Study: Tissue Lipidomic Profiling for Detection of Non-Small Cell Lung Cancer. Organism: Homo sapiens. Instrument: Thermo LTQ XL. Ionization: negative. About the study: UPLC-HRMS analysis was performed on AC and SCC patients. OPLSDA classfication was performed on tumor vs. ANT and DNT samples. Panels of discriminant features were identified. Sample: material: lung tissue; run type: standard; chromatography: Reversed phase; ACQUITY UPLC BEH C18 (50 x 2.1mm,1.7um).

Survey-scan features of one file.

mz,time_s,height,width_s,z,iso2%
112.0028,851,4.3e4,47,-,-
363.0101,851,4.3e4,7,-,-
132.0556,851,4.1e4,22,-,-
561.0371,851,2.9e4,12,-,-
750.6238,853,5.1e4,5,-,-
455.0613,853,5.0e4,15,-,-
177.0299,853,4.0e4,12,-,-
123.0188,854,4.4e4,34,-,-
787.1909,854,3.6e4,14,-,-
136.0393,855,3.7e4,12,-,-
234.9295,855,2.9e4,12,-,-
752.6787,855,2.9e4,7,-,-
111.0075,856,5.7e4,28,-,-
141.0193,856,5.2e4,8,-,-
174.0303,856,4.1e4,18,-,-
262.9787,856,4.0e4,18,-,-
155.8861,856,3.8e4,14,-,-
158.8852,856,3.5e4,7,-,-
126.0185,856,3.5e4,22,-,-
429.9976,856,3.3e4,7,-,-
187.0617,857,4.8e4,12,-,-
781.6376,857,4.4e4,8,-,-
216.0072,857,3.9e4,13,-,-
223.0622,857,3.2e4,19,-,-
104.0241,857,2.9e4,8,-,-
711.6280,859,5.8e4,5,-,-
743.6542,859,5.1e4,14,-,-
196.0439,859,3.9e4,9,-,-
225.0359,859,3.6e4,15,-,-
196.0621,859,3.4e4,13,-,-
182.0354,859,3.4e4,8,-,-
840.6553,859,3.3e4,9,-,-
278.0399,860,4.3e4,8,-,-
164.0457,860,4.1e4,32,-,-
397.0572,861,5.5e4,16,-,-
345.0620,861,4.3e4,13,-,-
714.6199,861,4.2e4,9,-,-
182.0786,861,3.7e4,9,-,-
136.8619,861,3.2e4,19,-,-
605.1052,861,3.1e4,11,-,-
976.9759,862,4.3e4,8,-,-
775.1713,862,4.2e4,13,-,-
186.0303,862,3.8e4,44,-,-
777.1618,862,3.5e4,21,-,-
215.0324,862,2.8e4,8,-,-
823.6494,863,5.1e4,12,-,-
748.6428,863,5.1e4,5,-,-
219.0521,863,4.5e4,40,-,-
150.0187,863,3.7e4,11,-,-
183.0305,863,3.1e4,13,-,-
225.0614,863,3.1e4,19,-,-
482.9294,864,4.3e4,9,-,-
232.9146,864,4.2e4,29,-,-
499.1288,864,3.9e4,13,-,-
487.1085,864,3.6e4,12,-,-
140.0343,864,3.5e4,26,-,-
185.0816,864,2.8e4,12,-,-
141.0194,866,5.3e4,14,-,-
390.8705,866,4.8e4,13,-,-
262.7692,866,4.3e4,11,-,-
271.9573,866,4.1e4,7,-,-
220.8771,866,3.8e4,22,-,-
362.9414,866,3.0e4,12,-,-
696.6511,867,5.1e4,11,-,-
155.8860,867,4.3e4,13,-,-
512.9911,867,4.1e4,16,-,-
274.9607,867,4.0e4,19,-,-
147.0554,867,3.6e4,12,-,-
425.1421,867,3.4e4,22,-,-
250.8472,867,2.9e4,11,-,-
224.9990,868,5.5e4,51,-,-
650.9124,868,4.6e4,8,-,-
143.0703,868,2.8e4,8,-,-
149.0446,869,5.0e4,24,-,-
783.6854,869,4.2e4,7,-,-
416.0628,869,4.2e4,12,-,-
159.0300,869,4.1e4,25,-,-
455.0615,869,3.0e4,14,-,-
718.6137,870,4.1e4,13,-,-
115.0388,870,3.9e4,21,-,-
159.8840,870,3.9e4,28,-,-
221.1543,870,3.2e4,12,-,-
745.6321,871,5.4e4,14,-,-
272.1073,871,5.2e4,60,-,-
708.6524,871,5.0e4,5,-,-
184.0511,871,4.0e4,7,-,-
249.0467,871,3.8e4,21,-,-
449.0286,871,3.6e4,13,-,-
131.0355,871,3.4e4,7,-,-
843.6939,873,5.2e4,9,-,-
469.0506,873,4.8e4,22,-,-
741.1860,873,3.6e4,7,-,-
152.0637,873,3.5e4,19,-,-
264.9347,874,5.4e4,82,-,-
911.6808,874,5.1e4,13,-,-
255.0724,875,5.1e4,47,-,-
174.0303,875,4.1e4,11,-,-
144.9224,875,3.4e4,9,-,-
478.0880,876,4.4e4,9,-,-
212.9104,876,4.2e4,5,-,-
